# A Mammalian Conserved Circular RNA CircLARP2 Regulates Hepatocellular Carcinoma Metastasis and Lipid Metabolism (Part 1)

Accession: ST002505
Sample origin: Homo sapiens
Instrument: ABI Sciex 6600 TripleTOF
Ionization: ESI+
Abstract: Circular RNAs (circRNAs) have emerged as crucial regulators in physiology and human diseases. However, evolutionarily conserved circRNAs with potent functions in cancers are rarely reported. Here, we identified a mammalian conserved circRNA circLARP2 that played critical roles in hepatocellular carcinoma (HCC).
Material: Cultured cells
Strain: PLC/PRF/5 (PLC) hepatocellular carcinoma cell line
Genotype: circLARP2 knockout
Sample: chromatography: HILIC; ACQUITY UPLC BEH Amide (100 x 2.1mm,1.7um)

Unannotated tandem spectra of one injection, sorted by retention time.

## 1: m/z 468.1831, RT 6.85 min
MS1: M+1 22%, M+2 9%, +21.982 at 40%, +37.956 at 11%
ions = {70.064: 12, 89.059: 12, 189.005: 12, 285.034: 12, 353.092: 12, 371.119: 12, 371.141: 12, 468.176: 100}

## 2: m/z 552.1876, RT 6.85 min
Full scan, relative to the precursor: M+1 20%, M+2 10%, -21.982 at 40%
ions = {195.108: 10, 388.118: 10, 391.027: 10, 406.148: 30, 508.154: 20, 550.495: 10, 552.181: 100}

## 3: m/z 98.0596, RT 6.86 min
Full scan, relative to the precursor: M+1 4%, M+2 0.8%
ions = {56.966: 100}

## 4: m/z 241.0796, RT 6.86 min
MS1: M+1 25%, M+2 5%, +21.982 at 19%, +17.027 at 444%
ions = {72.080: 50, 84.043: 50, 96.065: 50, 98.976: 100, 104.988: 50, 109.076: 100, 110.067: 50, 124.084: 50, 136.009: 50, 153.064: 50, 170.079: 50}

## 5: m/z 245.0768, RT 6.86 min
ions = {70.064: 67, 84.037: 33, 84.051: 100, 116.028: 67, 134.041: 67, 139.056: 33, 181.067: 33}

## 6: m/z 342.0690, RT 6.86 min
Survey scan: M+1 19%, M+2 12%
ions = {70.065: 100, 192.081: 100, 235.096: 100}

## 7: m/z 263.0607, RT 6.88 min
ions = {70.068: 100, 109.064: 50, 134.020: 50, 174.018: 50, 186.087: 50, 203.114: 50, 204.093: 50, 204.105: 50, 218.038: 100, 218.047: 50, 221.118: 50, 246.118: 100}

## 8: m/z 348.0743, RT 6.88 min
ions = {98.989: 33, 136.058: 100, 228.125: 33, 233.052: 67, 304.097: 33}

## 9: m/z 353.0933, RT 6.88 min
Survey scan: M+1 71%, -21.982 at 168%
ions = {104.991: 33, 146.019: 67, 150.014: 33, 353.090: 100}

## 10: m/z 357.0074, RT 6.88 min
ions = {97.029: 100, 99.059: 50, 130.051: 50, 179.027: 100, 201.085: 100, 229.087: 50, 237.016: 50, 247.100: 50, 252.989: 50, 267.004: 50, 296.974: 50, 296.998: 50, 310.999: 50}

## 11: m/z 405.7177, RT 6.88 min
ions = {70.059: 40, 70.061: 40, 165.057: 20, 200.036: 20, 206.047: 20, 226.963: 20, 244.978: 20, 254.146: 20, 254.173: 20, 285.193: 20, 309.131: 20, 313.186: 60, 313.206: 100, 362.111: 20}

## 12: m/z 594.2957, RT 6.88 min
ions = {70.066: 50, 110.066: 50, 577.285: 100}

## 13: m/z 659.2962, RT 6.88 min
ions = {256.134: 25, 272.117: 25, 385.158: 50, 385.181: 25, 399.009: 25, 456.186: 25, 456.207: 75, 456.219: 50, 522.984: 25, 523.016: 25, 523.984: 25, 524.013: 25, 527.206: 25, 659.300: 100}

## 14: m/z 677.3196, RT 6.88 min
ions = {200.133: 100, 235.127: 100, 510.209: 100}

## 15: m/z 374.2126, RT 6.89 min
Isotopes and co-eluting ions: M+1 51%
ions = {46.063: 100, 70.064: 67, 195.096: 67, 212.108: 100, 215.119: 100, 225.098: 67, 237.094: 67, 253.090: 67, 270.113: 100, 282.152: 100, 287.143: 100, 312.118: 100, 317.196: 67, 329.149: 67}

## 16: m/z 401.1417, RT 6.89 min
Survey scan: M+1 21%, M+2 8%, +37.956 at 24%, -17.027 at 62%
ions = {102.047: 100, 127.086: 100, 250.081: 100, 252.089: 100, 286.153: 100}

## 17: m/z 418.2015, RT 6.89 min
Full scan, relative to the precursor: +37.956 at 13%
ions = {70.059: 100, 86.096: 50, 102.052: 50, 112.083: 50, 175.119: 100, 226.071: 50, 237.103: 50, 238.069: 50, 255.124: 100, 263.060: 50, 272.126: 50, 331.100: 50, 400.192: 50}

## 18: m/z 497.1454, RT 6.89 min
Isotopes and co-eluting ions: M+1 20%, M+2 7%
ions = {335.098: 10, 335.113: 5, 453.100: 5, 479.137: 5, 497.141: 100}

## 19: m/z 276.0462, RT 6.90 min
ions = {60.057: 60, 70.064: 100, 86.031: 20, 97.026: 20, 158.093: 20, 175.115: 40, 199.109: 20}

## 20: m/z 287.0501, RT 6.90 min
ions = {86.092: 100, 125.000: 100, 137.088: 100}

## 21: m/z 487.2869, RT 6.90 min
ions = {70.066: 100, 226.156: 100, 343.232: 50}

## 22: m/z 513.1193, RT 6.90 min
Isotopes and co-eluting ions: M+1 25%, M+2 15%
ions = {513.083: 50, 513.108: 50, 513.137: 100, 513.163: 100, 513.258: 50, 513.296: 100, 513.325: 100}

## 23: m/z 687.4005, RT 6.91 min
ions = {70.066: 60, 155.075: 20, 385.225: 20, 435.712: 20, 540.286: 20, 540.815: 20, 600.287: 20, 607.272: 20, 687.398: 100}

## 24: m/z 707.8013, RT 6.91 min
ions = {200.141: 25, 557.099: 25, 707.811: 100}

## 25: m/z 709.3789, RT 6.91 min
ions = {70.067: 6, 709.382: 100}

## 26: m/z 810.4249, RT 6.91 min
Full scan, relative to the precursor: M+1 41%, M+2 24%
ions = {807.895: 100}

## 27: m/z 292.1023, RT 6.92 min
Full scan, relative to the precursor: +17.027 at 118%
ions = {97.024: 100}

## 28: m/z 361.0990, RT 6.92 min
ions = {116.056: 100, 180.066: 100, 200.028: 100, 237.098: 100, 253.085: 100, 265.120: 100, 315.127: 100, 316.108: 100}

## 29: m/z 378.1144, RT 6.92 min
ions = {106.064: 33, 122.070: 33, 134.056: 33, 140.072: 100, 152.064: 33, 188.087: 67, 188.098: 100, 201.029: 67, 223.116: 67, 233.009: 67, 234.005: 67, 276.079: 67, 294.075: 100, 321.031: 67}

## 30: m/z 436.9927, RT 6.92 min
ions = {70.062: 33, 126.047: 33, 300.062: 67, 317.075: 100, 317.085: 67, 317.103: 33, 419.096: 33}
